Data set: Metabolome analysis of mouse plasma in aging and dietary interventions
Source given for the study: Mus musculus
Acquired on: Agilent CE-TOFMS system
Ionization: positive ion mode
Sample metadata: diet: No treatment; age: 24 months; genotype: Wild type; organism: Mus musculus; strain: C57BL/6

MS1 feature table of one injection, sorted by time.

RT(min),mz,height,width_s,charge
10.22,64.980,2.7e3,10,-
10.23,97.171,8.1e3,20,-
10.23,87.042,4.1e3,85,-
10.23,83.150,2.7e3,12,-
10.24,116.986,7.9e3,42,-
10.24,165.063,7.9e3,51,-
10.24,153.031,7.6e3,21,-
10.24,162.991,6.2e3,22,1
10.24,135.028,4.4e3,17,-
10.24,84.960,3.6e3,71,-
10.24,134.039,3.0e3,90,-
10.24,165.014,2.8e3,43,-
10.24,195.025,2.7e3,8,-
10.24,137.032,2.6e3,12,-
10.25,67.276,2.8e3,7,-
10.26,369.302,4.4e3,39,-
10.27,67.479,2.3e3,5,-
10.28,66.230,8.3e3,9,-
10.28,369.296,4.0e3,9,-
10.36,87.081,2.7e3,15,-
10.37,66.578,4.8e3,3,-
10.37,67.465,2.4e3,5,-
10.38,107.069,4.4e3,20,-
10.38,67.494,2.2e3,6,-
10.40,75.081,6.4e3,923,-
10.40,68.077,2.8e3,5,-
10.40,97.203,2.4e3,6,-
10.43,135.024,3.5e3,25,-
10.43,67.314,2.6e3,5,-
10.43,84.963,2.5e3,7,-
10.43,197.224,2.2e3,9,-
10.44,71.071,7.5e3,3,-
10.44,141.111,3.7e3,3,-
10.44,83.149,2.7e3,75,-
10.45,68.021,4.0e3,21,-
10.46,93.051,4.8e3,55,-
10.47,66.484,5.3e3,8,-
10.47,267.235,2.2e3,4,-
10.49,64.980,2.7e3,9,-
10.50,106.087,2.4e3,151,-
10.52,425.221,7.1e3,7,-
10.53,66.503,5.3e3,7,-
10.53,377.323,2.9e3,8,-
10.53,84.959,2.4e3,9,-
10.54,421.355,2.5e3,175,-
10.54,267.229,2.2e3,10,-
10.55,51.106,2.3e3,39,-
10.55,64.872,2.2e3,5,-
10.56,457.353,2.9e3,51,-
10.58,162.991,3.9e3,7,-
10.58,67.479,2.3e3,3,-
10.59,165.014,2.7e3,22,-
10.59,134.039,2.6e3,15,-
10.60,67.247,2.8e3,8,-
10.62,97.216,2.3e3,4,-
10.63,153.036,6.5e3,10,-
10.64,97.172,3.6e3,31,-
10.65,66.253,7.9e3,8,-
10.65,84.077,2.2e3,37,-
10.67,67.360,2.6e3,5,-
10.68,66.282,7.1e3,5,-
10.68,93.054,4.4e3,5,-
10.69,66.512,5.0e3,5,-
10.69,84.963,2.7e3,14,-
10.70,68.023,4.1e3,5,-
10.72,197.229,2.5e3,17,-
10.72,164.985,2.3e3,22,-
10.73,66.230,8.2e3,4,-
10.73,67.266,2.7e3,6,-
10.74,129.029,7.9e3,71,-
10.74,93.050,4.5e3,8,-
10.74,107.069,3.8e3,19,-
10.74,67.295,2.7e3,4,-
10.75,84.073,2.2e3,7,-
10.76,297.246,2.5e3,14,-
10.77,67.219,3.2e3,3,-
10.77,385.299,2.4e3,5,-
10.77,64.835,2.2e3,5,-
10.78,153.031,7.6e3,19,-
10.78,135.028,4.1e3,29,-
10.78,203.079,2.9e3,53,-
10.78,163.987,2.8e3,6,-
10.78,101.009,2.4e3,87,-
10.80,66.903,3.3e3,5,-
10.80,67.266,2.8e3,7,-
10.82,129.033,7.8e3,11,-
10.84,66.842,3.6e3,7,-
10.85,64.017,3.1e3,23,-
10.86,107.073,3.6e3,9,-
10.86,67.026,3.1e3,5,-
10.86,64.858,2.2e3,9,-
10.87,93.054,4.5e3,9,-
10.89,67.598,2.2e3,9,-
10.89,267.235,2.1e3,7,-
10.90,165.059,7.1e3,7,-
10.90,219.055,6.8e3,53,-
10.90,162.991,6.3e3,29,-
10.90,111.991,2.5e3,20,-
10.90,67.489,2.3e3,4,-
10.92,153.036,7.2e3,10,-
10.92,165.063,6.7e3,37,-
10.92,134.039,3.3e3,66,-
10.92,84.960,3.1e3,33,-
10.93,97.203,2.3e3,7,-
10.94,68.017,4.4e3,13,-
10.94,67.465,2.4e3,7,-
10.95,66.413,5.9e3,10,-
10.95,67.446,2.3e3,9,-
10.96,66.254,7.5e3,9,-
10.96,125.044,2.2e3,9,-
10.98,67.370,2.4e3,5,-
10.99,129.029,7.7e3,26,-
11.00,68.020,4.1e3,13,-
11.00,97.216,2.4e3,4,-
11.02,66.705,4.0e3,6,-
11.03,88.066,4.6e3,5,-
11.04,65.996,8.7e3,4,-
11.05,66.587,4.8e3,5,-
11.06,66.941,3.3e3,5,-
11.07,116.986,4.8e3,15,-
11.07,67.257,2.8e3,9,-
11.07,197.224,2.4e3,13,-
11.09,66.663,4.3e3,9,-
11.09,87.081,2.7e3,41,-
11.09,67.366,2.6e3,6,-
11.10,369.296,4.6e3,11,-
11.10,93.054,4.5e3,5,-
11.10,107.069,4.2e3,21,-
11.14,66.024,8.7e3,10,-
11.15,165.058,5.8e3,6,-
11.15,67.162,3.5e3,9,-
11.15,67.569,2.2e3,7,-
11.16,197.229,2.4e3,13,-
11.17,203.084,2.3e3,5,-
11.19,66.343,6.4e3,4,-
11.23,297.239,2.5e3,17,-
11.23,84.077,2.2e3,50,-
11.24,64.020,2.7e3,3,-
11.24,297.246,2.5e3,11,-
11.26,64.923,2.5e3,6,-
11.26,122.059,2.5e3,207,-
11.27,59.047,2.3e3,5,-
11.29,162.990,4.5e3,6,-
11.29,87.081,2.9e3,11,-
11.29,84.963,2.8e3,7,-
11.33,114.067,8.8e3,4,-
11.33,129.033,7.6e3,12,-
11.33,161.059,3.2e3,123,-
11.34,68.020,4.5e3,9,-
11.34,369.302,4.5e3,61,-
11.36,67.021,3.2e3,8,-
11.37,116.986,6.0e3,12,-
11.37,64.016,3.0e3,11,-
11.42,457.353,2.8e3,6,-
11.42,67.427,2.2e3,7,-
11.43,197.224,2.2e3,5,-
11.44,297.239,2.9e3,23,-
11.46,66.456,5.4e3,8,-
11.46,123.056,2.2e3,4,-
11.47,162.991,4.3e3,12,-
11.48,68.023,4.1e3,7,-
11.49,267.235,2.1e3,5,-
11.50,64.019,3.1e3,9,-
11.50,67.636,2.2e3,7,-
11.52,153.036,6.6e3,12,-
11.52,111.991,2.5e3,5,-
11.53,107.073,3.8e3,12,-
11.53,377.330,3.3e3,55,-
11.54,87.081,2.4e3,11,-
11.55,129.029,7.3e3,5,-
11.56,66.691,4.0e3,5,-
11.59,68.017,4.3e3,7,-
11.60,153.035,7.3e3,7,-
11.60,162.991,4.6e3,11,-
11.62,165.059,7.3e3,11,-
11.62,135.028,3.7e3,24,-
11.62,67.370,2.5e3,6,-
11.63,97.172,5.1e3,83,-
11.63,97.203,3.4e3,7,-
11.64,129.033,6.6e3,5,-
11.65,170.094,6.4e3,5,-
11.65,68.022,3.9e3,9,-
11.66,66.254,7.7e3,4,-
11.66,67.437,2.4e3,6,-
11.67,67.030,3.4e3,8,-
11.68,64.016,3.0e3,14,-
11.68,87.077,2.2e3,5,-
11.69,267.229,2.4e3,59,-
11.70,66.625,4.5e3,9,-
11.72,64.765,2.1e3,11,-
11.73,129.033,7.0e3,7,-
11.73,93.054,4.8e3,7,-
11.73,66.898,3.4e3,12,-
11.73,197.224,2.3e3,10,-
11.74,107.069,3.9e3,23,-
11.74,135.024,2.9e3,5,-
11.75,153.031,7.4e3,47,-
11.75,66.470,5.6e3,5,-
11.75,84.073,2.3e3,13,-
11.76,182.033,3.3e3,200,-
